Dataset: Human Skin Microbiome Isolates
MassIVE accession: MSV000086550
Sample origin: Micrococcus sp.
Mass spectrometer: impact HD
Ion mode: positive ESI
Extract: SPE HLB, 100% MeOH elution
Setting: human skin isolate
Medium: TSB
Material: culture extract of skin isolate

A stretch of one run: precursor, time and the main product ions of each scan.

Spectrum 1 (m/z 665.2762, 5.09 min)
INTENSE [above 33% of base peak]: 517.1996, 518.2031
MODERATE [8-33%]: 171.0417, 519.2002

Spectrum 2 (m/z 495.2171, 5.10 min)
INTENSE [above 33% of base peak]: 105.0056, 495.2167
MODERATE [8-33%]: 211.0615, 439.1529
FAINT [below 8%]: 106.0089, 154.9936, 195.0660, 212.0663, 373.1762, 374.1801, 440.1562, 478.2135, 479.2162

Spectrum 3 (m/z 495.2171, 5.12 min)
INTENSE [above 33% of base peak]: 105.0055, 495.2166
MODERATE [8-33%]: 211.0620, 439.1524
FAINT [below 8%]: 106.0101, 154.9938, 171.0435, 195.0649, 212.0659, 373.1759, 374.1817, 440.1562, 441.1564, 478.2134, 479.2179, 493.3098

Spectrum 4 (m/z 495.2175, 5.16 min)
INTENSE [above 33% of base peak]: 105.0059, 439.1528, 493.3113, 495.2154
MODERATE [8-33%]: 171.0422, 177.0669, 237.0667, 327.2814
FAINT [below 8%]: 206.0633, 211.0601, 220.0454, 252.0731, 345.1897, 347.1994, 383.0881, 440.1533, 478.2135, 480.2302

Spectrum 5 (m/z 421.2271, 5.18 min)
INTENSE [above 33% of base peak]: 146.9589, 221.0392, 321.1348, 421.2268
MODERATE [8-33%]: 130.9779, 148.9907, 203.0266, 322.1380, 419.1770
FAINT [below 8%]: 112.9632, 114.1021, 141.0633, 164.9708, 167.0031, 205.0206, 222.0428, 323.1399, 419.2387

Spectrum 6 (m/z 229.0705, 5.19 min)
INTENSE [above 33% of base peak]: 105.0056
MODERATE [8-33%]: 130.9786, 148.9884, 167.0023
FAINT [below 8%]: 77.0080, 95.0184, 98.9452

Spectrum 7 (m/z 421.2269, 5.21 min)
INTENSE [above 33% of base peak]: 146.9582, 221.0385, 321.1324, 421.2263
MODERATE [8-33%]: 130.9774, 141.0642, 203.0275, 322.1372, 419.1757
FAINT [below 8%]: 98.9462, 112.9631, 120.9428, 148.9893, 164.9706, 167.0070, 222.0416, 268.2892, 381.1799

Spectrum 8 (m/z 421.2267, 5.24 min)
INTENSE [above 33% of base peak]: 130.9765, 148.9882, 321.1328, 421.2238
MODERATE [8-33%]: 114.1015, 118.9746, 146.9598, 167.0000, 203.0257, 221.0405, 322.1333

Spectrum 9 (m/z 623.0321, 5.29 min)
INTENSE [above 33% of base peak]: 477.9857, 540.0042, 623.0313
MODERATE [8-33%]: 331.9444, 351.9510, 393.9638, 413.9711, 415.9668, 455.9830, 475.9893, 541.0063, 558.0146
FAINT [below 8%]: 287.9356, 289.9316, 333.9402, 457.9790

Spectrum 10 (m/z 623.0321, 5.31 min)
INTENSE [above 33% of base peak]: 477.9857, 540.0039, 558.0148, 623.0313
MODERATE [8-33%]: 331.9455, 351.9525, 393.9644, 413.9710, 415.9673, 455.9842, 475.9903, 541.0083
FAINT [below 8%]: 287.9357, 289.9310, 290.9156, 291.9293, 333.9399, 353.9475, 373.9563, 395.9595, 457.9801, 559.0199

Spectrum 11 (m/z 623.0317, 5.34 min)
INTENSE [above 33% of base peak]: 477.9855, 540.0044, 623.0317
MODERATE [8-33%]: 289.9323, 331.9449, 351.9516, 393.9638, 413.9714, 415.9670, 455.9828, 475.9893, 541.0073, 558.0156
FAINT [below 8%]: 125.9666, 269.9241, 290.9154, 329.9508, 333.9398, 395.9614, 457.9781, 478.9885

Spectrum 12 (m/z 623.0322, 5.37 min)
INTENSE [above 33% of base peak]: 477.9853, 540.0041, 558.0146, 623.0314
MODERATE [8-33%]: 331.9451, 351.9530, 393.9638, 413.9716, 415.9677, 455.9828, 475.9906, 541.0063
FAINT [below 8%]: 125.9663, 269.9243, 287.9360, 289.9312, 290.9150, 329.9480, 333.9404, 353.9477, 457.9773, 478.9866

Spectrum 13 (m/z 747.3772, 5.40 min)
INTENSE [above 33% of base peak]: 747.3770
FAINT [below 8%]: 195.0659, 211.0622, 315.0929, 353.1470, 372.1672, 489.2776, 517.2739, 518.2842, 520.2930, 534.2740, 535.2816, 537.3021, 538.3044, 568.2841, 569.2847, 583.2556, 584.2641, 691.3113, 692.3139, 730.3726, 731.3763

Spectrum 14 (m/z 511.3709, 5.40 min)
INTENSE [above 33% of base peak]: 178.0656, 206.0642, 224.0765, 234.0594, 252.0726, 509.3148
MODERATE [8-33%]: 71.0529, 179.0666, 189.0385, 207.0679, 208.0797, 251.0870, 253.0743, 309.2735, 364.2027, 508.3360
FAINT [below 8%]: 135.0549, 163.0587, 192.0516, 226.0817, 235.0438, 341.3009

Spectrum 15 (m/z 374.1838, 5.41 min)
INTENSE [above 33% of base peak]: 149.0735, 358.1702, 358.6713, 365.6822, 366.1847, 374.1829
MODERATE [8-33%]: 330.1369, 342.1577, 344.1549, 344.6564, 346.1516, 349.6682, 350.1685, 359.1709
FAINT [below 8%]: 148.0641, 211.0615, 283.2502, 299.1019, 335.6545, 342.6591, 357.1783, 366.6832

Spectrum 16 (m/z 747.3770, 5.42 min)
INTENSE [above 33% of base peak]: 747.3765
FAINT [below 8%]: 195.0651, 211.0618, 315.0944, 353.1479, 371.1604, 489.2823, 517.2756, 518.2806, 519.2855, 520.2897, 534.2765, 535.2822, 537.2994, 538.3052, 568.2847, 569.2879, 583.2562, 691.3126, 692.3204, 730.3733, 731.3784

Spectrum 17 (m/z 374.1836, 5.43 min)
INTENSE [above 33% of base peak]: 358.1705, 358.6718, 365.6818, 374.1830
MODERATE [8-33%]: 149.0737, 342.1520, 344.1525, 344.6550, 346.1518, 349.6669, 350.1682, 359.1687, 366.1826, 366.6814
FAINT [below 8%]: 148.0646, 195.0652, 211.0618, 330.1400, 335.6526, 357.1791, 357.6806, 367.1829

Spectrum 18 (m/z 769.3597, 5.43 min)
INTENSE [above 33% of base peak]: 769.3591
MODERATE [8-33%]: 558.2747, 751.3491, 752.3563, 753.3548
FAINT [below 8%]: 395.1614, 515.2200, 516.2211, 540.2598, 543.2495, 544.2598, 556.2622, 557.2661, 559.2794, 560.2722, 574.2747, 575.2619, 590.2632, 591.2695, 695.2814, 754.3636, 767.5046

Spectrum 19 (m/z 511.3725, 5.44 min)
INTENSE [above 33% of base peak]: 178.0670, 206.0635, 224.0758, 234.0611, 252.0726
MODERATE [8-33%]: 161.0381, 163.0560, 189.0352, 207.0683, 208.0788, 209.0613, 225.0781, 251.0867, 253.0762, 336.2102, 341.2963, 364.2036, 365.2130, 508.3272, 509.3138
FAINT [below 8%]: 192.0479, 235.0609

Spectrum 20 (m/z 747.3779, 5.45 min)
INTENSE [above 33% of base peak]: 747.3773
FAINT [below 8%]: 195.0648, 211.0613, 315.0955, 353.1506, 371.1631, 489.2792, 517.2760, 518.2815, 520.2933, 534.2745, 536.2966, 537.2999, 538.3064, 568.2879, 569.2867, 583.2559, 584.2630, 691.3150, 692.3182, 730.3747, 731.3801

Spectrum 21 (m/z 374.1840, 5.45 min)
INTENSE [above 33% of base peak]: 358.1701, 358.6727, 365.6817, 374.1835
MODERATE [8-33%]: 149.0728, 342.1534, 344.1545, 344.6555, 349.6654, 350.1687, 359.1729, 366.1832, 366.6774
FAINT [below 8%]: 121.0381, 148.0663, 150.0766, 330.1401, 337.6530, 346.1507, 346.6533, 357.1833, 357.6819

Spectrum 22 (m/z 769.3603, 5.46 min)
INTENSE [above 33% of base peak]: 769.3602
MODERATE [8-33%]: 751.3505, 752.3564, 753.3597
FAINT [below 8%]: 123.0159, 427.1449, 437.1857, 455.1913, 533.3608, 543.2540, 556.2620, 557.2651, 558.2783, 559.2725, 560.2727, 574.2716, 575.2773, 590.2668, 591.2709, 695.2841, 754.3649, 755.3526

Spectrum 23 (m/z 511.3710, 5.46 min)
INTENSE [above 33% of base peak]: 178.0664, 206.0631, 224.0753, 234.0610, 252.0722
MODERATE [8-33%]: 161.0388, 163.0538, 189.0367, 207.0683, 225.0831, 251.0864, 253.0750, 311.2833, 336.2072, 341.2935, 364.2039, 365.2065, 509.3086
FAINT [below 8%]: 133.0413, 179.0702, 208.0783, 235.0637

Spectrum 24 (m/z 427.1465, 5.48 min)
INTENSE [above 33% of base peak]: 309.2681, 427.1450
MODERATE [8-33%]: 310.2698
FAINT [below 8%]: 95.0558, 148.9870, 171.0404, 324.3181, 355.2087

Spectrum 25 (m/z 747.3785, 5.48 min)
INTENSE [above 33% of base peak]: 747.3757
FAINT [below 8%]: 211.0618, 311.2823, 354.1601, 371.1608, 427.1502, 461.2258, 489.2858, 509.1770, 510.2810, 517.2814, 518.2757, 534.2731, 537.3086, 538.3049, 566.2531, 568.2808, 583.2542, 691.3028, 692.3325, 730.3746

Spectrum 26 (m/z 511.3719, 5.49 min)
INTENSE [above 33% of base peak]: 178.0659, 206.0626, 224.0746, 234.0611, 252.0731, 311.2856
MODERATE [8-33%]: 161.0382, 163.0527, 207.0665, 208.0779, 235.0654, 253.0766, 256.2473, 312.2856, 336.2059, 364.2039, 509.3097
FAINT [below 8%]: 133.0391, 189.0361, 192.0497, 225.0784, 341.2934

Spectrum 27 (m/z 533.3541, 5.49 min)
INTENSE [above 33% of base peak]: 311.2829, 533.3535
MODERATE [8-33%]: 312.2847, 421.2285
FAINT [below 8%]: 102.0623, 278.1629, 323.1567, 404.2030, 405.2000, 408.3384, 422.2273, 531.2990, 531.3841

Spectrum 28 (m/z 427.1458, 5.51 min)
INTENSE [above 33% of base peak]: 427.1450
MODERATE [8-33%]: 309.2674
FAINT [below 8%]: 171.0424, 311.2836

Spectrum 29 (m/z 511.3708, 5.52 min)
INTENSE [above 33% of base peak]: 206.0645, 224.0759, 234.0613, 252.0722, 311.2843
MODERATE [8-33%]: 133.0597, 161.0379, 163.0571, 178.0660, 207.0662, 208.0809, 225.0784, 235.0624, 253.0736, 283.2525, 312.2848, 341.2967, 509.3105
FAINT [below 8%]: 71.0524, 207.0457, 257.2562, 364.2050

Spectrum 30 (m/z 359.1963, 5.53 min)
INTENSE [above 33% of base peak]: 138.9971, 153.0142, 162.0822, 195.0653
MODERATE [8-33%]: 133.0772, 147.0577, 161.0746, 193.0502, 343.1627
FAINT [below 8%]: 110.9998, 134.0831, 140.0017, 140.9939, 155.0116, 163.0864, 167.0322, 167.0694, 179.0335, 180.0415, 196.0681, 197.0613, 359.1959

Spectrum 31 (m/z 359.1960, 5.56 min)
INTENSE [above 33% of base peak]: 138.9972, 153.0147, 162.0822, 195.0652
MODERATE [8-33%]: 133.0768, 161.0753, 167.0675, 193.0494, 196.0691, 343.1624
FAINT [below 8%]: 105.0454, 121.0373, 125.0180, 134.0819, 140.0039, 147.0575, 154.0172, 163.0849, 167.0312, 177.0519, 180.0404, 197.0632

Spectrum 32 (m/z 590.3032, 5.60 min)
INTENSE [above 33% of base peak]: 311.2823, 312.2868
FAINT [below 8%]: 211.0583, 237.0745, 244.0697, 254.1091, 324.0336, 382.2427, 395.1595

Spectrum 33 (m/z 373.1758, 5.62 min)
INTENSE [above 33% of base peak]: 138.9971, 195.0649, 373.1750
MODERATE [8-33%]: 133.0767, 149.0743, 150.0796, 153.0146, 161.0736, 162.0822, 177.0707, 178.0789, 179.0858, 181.0471, 193.0484, 196.0698
FAINT [below 8%]: 147.0581, 154.0192, 167.0321, 180.0413, 191.0316, 191.0886, 209.0447

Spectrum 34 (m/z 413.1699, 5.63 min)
INTENSE [above 33% of base peak]: 132.0776, 311.2848
MODERATE [8-33%]: 133.0810, 312.2890
FAINT [below 8%]: 114.0635, 119.0618, 246.9737, 283.2535, 301.1016, 411.1937, 411.2438

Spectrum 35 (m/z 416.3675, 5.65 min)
INTENSE [above 33% of base peak]: 132.0771, 311.2831
MODERATE [8-33%]: 312.2863, 416.3677
FAINT [below 8%]: 114.0649, 119.0575, 133.0814, 136.9087, 150.0887, 195.0655

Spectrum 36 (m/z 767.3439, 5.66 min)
INTENSE [above 33% of base peak]: 395.1587
MODERATE [8-33%]: 396.1615, 398.2391
FAINT [below 8%]: 397.1603, 399.2432, 413.1708

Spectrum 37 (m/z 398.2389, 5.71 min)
INTENSE [above 33% of base peak]: 398.2391
FAINT [below 8%]: 283.2527, 396.2238

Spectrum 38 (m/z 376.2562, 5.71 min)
INTENSE [above 33% of base peak]: 119.0598, 145.0783, 159.0957
MODERATE [8-33%]: 86.0289, 117.0433, 120.0605, 131.0588, 146.0822, 185.1129, 376.2561
FAINT [below 8%]: 98.0317, 133.0771, 157.0846, 289.1840, 350.1684, 358.1868

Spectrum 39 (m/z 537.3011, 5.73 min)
INTENSE [above 33% of base peak]: 537.3006
MODERATE [8-33%]: 211.0620, 520.2960, 521.2984
FAINT [below 8%]: 206.0654, 255.1276, 256.2505, 264.2539, 285.0825, 311.2823, 326.2161, 373.1749, 449.2156, 450.2197, 481.2374, 482.2420, 497.2755, 498.2773, 522.3033, 534.3367, 534.3911, 535.3328

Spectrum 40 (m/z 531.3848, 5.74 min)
INTENSE [above 33% of base peak]: 531.3858
MODERATE [8-33%]: 311.2841
FAINT [below 8%]: 102.0627, 312.2857, 437.1882

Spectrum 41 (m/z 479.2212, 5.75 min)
INTENSE [above 33% of base peak]: 105.0054, 195.0651, 245.0480
MODERATE [8-33%]: 138.9968, 153.0145, 161.0766, 162.0814, 196.0698, 229.0677, 230.0230, 246.0497, 301.1131
FAINT [below 8%]: 106.0083, 163.0862, 193.0513, 227.0400, 251.0339, 302.1144, 307.0944, 308.1011, 329.1843, 364.1660

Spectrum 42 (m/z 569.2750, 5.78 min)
INTENSE [above 33% of base peak]: 569.2737
MODERATE [8-33%]: 195.0660, 211.0617, 389.1551, 405.1512, 513.2094, 552.2728
FAINT [below 8%]: 149.0768, 164.0960, 165.0559, 193.0470, 303.0749, 327.1677, 332.0805, 349.0801, 358.1885, 360.1512, 373.1196, 514.2174, 523.1884, 553.2770, 567.3262

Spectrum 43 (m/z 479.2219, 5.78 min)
INTENSE [above 33% of base peak]: 105.0060, 195.0656, 245.0491
MODERATE [8-33%]: 138.9984, 153.0157, 162.0811, 196.0691, 225.0261, 230.0232, 246.0509, 251.0354, 301.1148, 307.1000, 308.1016, 364.1649
FAINT [below 8%]: 161.0725, 193.0498, 223.0460, 227.0350, 229.0699, 243.0316, 273.1176

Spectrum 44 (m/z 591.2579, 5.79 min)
INTENSE [above 33% of base peak]: 501.2036, 591.2574
MODERATE [8-33%]: 502.2088
FAINT [below 8%]: 238.0807, 311.2776, 312.1125, 497.2812, 503.2116, 589.4143

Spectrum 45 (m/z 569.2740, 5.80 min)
INTENSE [above 33% of base peak]: 569.2737
MODERATE [8-33%]: 195.0654, 211.0613, 303.0775, 513.2056
FAINT [below 8%]: 149.0743, 164.0971, 165.0517, 193.0511, 304.0827, 331.0731, 332.0800, 345.1219, 358.1877, 360.1484, 373.1210, 389.1510, 405.1508, 406.1573, 514.2142, 552.2711, 553.2738

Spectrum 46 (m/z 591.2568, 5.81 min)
INTENSE [above 33% of base peak]: 591.2581
FAINT [below 8%]: 497.2704, 501.2019, 520.2675, 589.4333

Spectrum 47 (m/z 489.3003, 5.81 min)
INTENSE [above 33% of base peak]: 211.0617, 487.3547
MODERATE [8-33%]: 93.0408, 119.0591, 165.0695, 212.0674, 487.1097
FAINT [below 8%]: 147.0579, 149.0708, 154.9931, 166.0748, 195.0652, 213.0688, 305.1443, 431.2617, 486.1136, 489.2977

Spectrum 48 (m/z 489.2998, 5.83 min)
INTENSE [above 33% of base peak]: 165.0700, 211.0626, 487.3568
MODERATE [8-33%]: 93.0404, 212.0668, 379.1569
FAINT [below 8%]: 91.0246, 119.0605, 137.0732, 147.0563, 149.0732, 277.2039, 323.0920, 359.1644, 380.1652, 435.2228, 462.3145, 470.3115, 489.2989

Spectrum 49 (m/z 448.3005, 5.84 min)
INTENSE [above 33% of base peak]: 448.2976
MODERATE [8-33%]: 336.1706
FAINT [below 8%]: 337.1798, 445.3430

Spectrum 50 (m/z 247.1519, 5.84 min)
INTENSE [above 33% of base peak]: 124.0609
MODERATE [8-33%]: 120.0563, 148.0637
FAINT [below 8%]: 107.0330, 154.0551

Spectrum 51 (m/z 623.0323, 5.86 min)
INTENSE [above 33% of base peak]: 477.9858, 540.0039, 558.0150, 623.0320
MODERATE [8-33%]: 331.9456, 393.9643, 413.9704, 415.9677, 455.9837, 475.9902, 541.0072
FAINT [below 8%]: 125.9659, 289.9322, 290.9162, 291.9270, 351.9524, 353.9478, 395.9622, 457.9793

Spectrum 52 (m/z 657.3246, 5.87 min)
INTENSE [above 33% of base peak]: 657.3258
MODERATE [8-33%]: 105.0055, 211.0626
FAINT [below 8%]: 106.0105, 126.9962, 154.9943, 212.0620, 263.1292, 269.1477, 311.2822, 493.1984, 494.2021, 535.2852, 546.2060, 601.2609, 602.2761, 603.2711, 640.3159, 641.3275, 642.3213

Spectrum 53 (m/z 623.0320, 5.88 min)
INTENSE [above 33% of base peak]: 477.9863, 540.0042, 623.0311
MODERATE [8-33%]: 289.9331, 331.9447, 351.9516, 393.9644, 413.9715, 415.9681, 455.9833, 475.9900, 541.0080, 558.0150
FAINT [below 8%]: 269.9251, 290.9143, 291.9273, 329.9494, 353.9479, 373.9564, 395.9592, 457.9796, 478.9860

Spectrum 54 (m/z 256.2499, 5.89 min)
INTENSE [above 33% of base peak]: 256.2496
MODERATE [8-33%]: 102.0623
FAINT [below 8%]: 69.0363, 74.0278, 88.0450, 95.0569, 116.0807, 130.0989, 130.9769, 144.1143, 158.1302, 172.1478, 229.0466

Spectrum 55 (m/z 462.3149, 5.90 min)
INTENSE [above 33% of base peak]: 462.3150
MODERATE [8-33%]: 350.1863
FAINT [below 8%]: 220.0415, 225.0258, 333.1602, 351.1888, 352.2035

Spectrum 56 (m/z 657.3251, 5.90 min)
INTENSE [above 33% of base peak]: 657.3251
MODERATE [8-33%]: 105.0051
FAINT [below 8%]: 70.0304, 106.0109, 154.9949, 211.0611, 283.2540, 360.1846, 493.2067, 535.2871, 545.2006, 601.2612, 602.2672, 640.3276, 641.3296

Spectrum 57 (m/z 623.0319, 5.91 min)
INTENSE [above 33% of base peak]: 477.9859, 540.0039, 558.0148, 623.0322
MODERATE [8-33%]: 331.9455, 351.9508, 393.9638, 413.9723, 415.9677, 455.9836, 475.9898, 541.0063
FAINT [below 8%]: 269.9243, 287.9347, 289.9319, 290.9164, 291.9271, 333.9407, 353.9465, 373.9596, 457.9779, 478.9855

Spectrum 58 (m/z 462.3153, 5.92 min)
INTENSE [above 33% of base peak]: 462.3146
MODERATE [8-33%]: 350.1844
FAINT [below 8%]: 238.0537, 333.1595, 351.1890, 352.1982

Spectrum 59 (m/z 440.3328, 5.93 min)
INTENSE [above 33% of base peak]: 152.0482, 180.0462
MODERATE [8-33%]: 109.0377, 137.0350, 153.0517, 154.0639, 181.0310, 181.0459
FAINT [below 8%]: 71.0546, 81.0393, 126.0662, 140.0465, 153.0341, 155.0467, 165.0326, 182.0331, 182.0606, 183.0460, 198.0601, 311.2796, 437.1883, 438.1910

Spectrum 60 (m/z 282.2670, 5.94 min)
INTENSE [above 33% of base peak]: 69.0365, 81.0387, 83.0548, 93.0397, 95.0560, 97.0363, 97.0721, 100.0477, 107.0577, 109.0739, 111.0528, 114.0642, 121.0756, 125.0704, 135.0926, 149.1100, 240.2522, 247.2278, 282.2666
MODERATE [8-33%]: 79.0229, 86.0294, 128.0827

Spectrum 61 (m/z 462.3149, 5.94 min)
INTENSE [above 33% of base peak]: 462.3149
MODERATE [8-33%]: 350.1857
FAINT [below 8%]: 220.0384, 238.0519, 333.1590, 351.1897, 352.1996

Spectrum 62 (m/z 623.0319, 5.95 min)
INTENSE [above 33% of base peak]: 477.9853, 540.0039, 623.0315
MODERATE [8-33%]: 331.9437, 393.9636, 413.9717, 415.9671, 455.9833, 475.9906, 541.0067, 558.0145
FAINT [below 8%]: 287.9350, 289.9311, 291.9282, 333.9395, 351.9527, 353.9469, 395.9598, 457.9793

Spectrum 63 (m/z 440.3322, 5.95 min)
INTENSE [above 33% of base peak]: 152.0484, 180.0459
MODERATE [8-33%]: 109.0377, 153.0513, 154.0646, 181.0308, 182.0612
FAINT [below 8%]: 79.0224, 125.0347, 135.0209, 136.0521, 137.0352, 153.0325, 165.0308, 182.0371, 183.0454, 311.2853, 437.1862, 438.1930
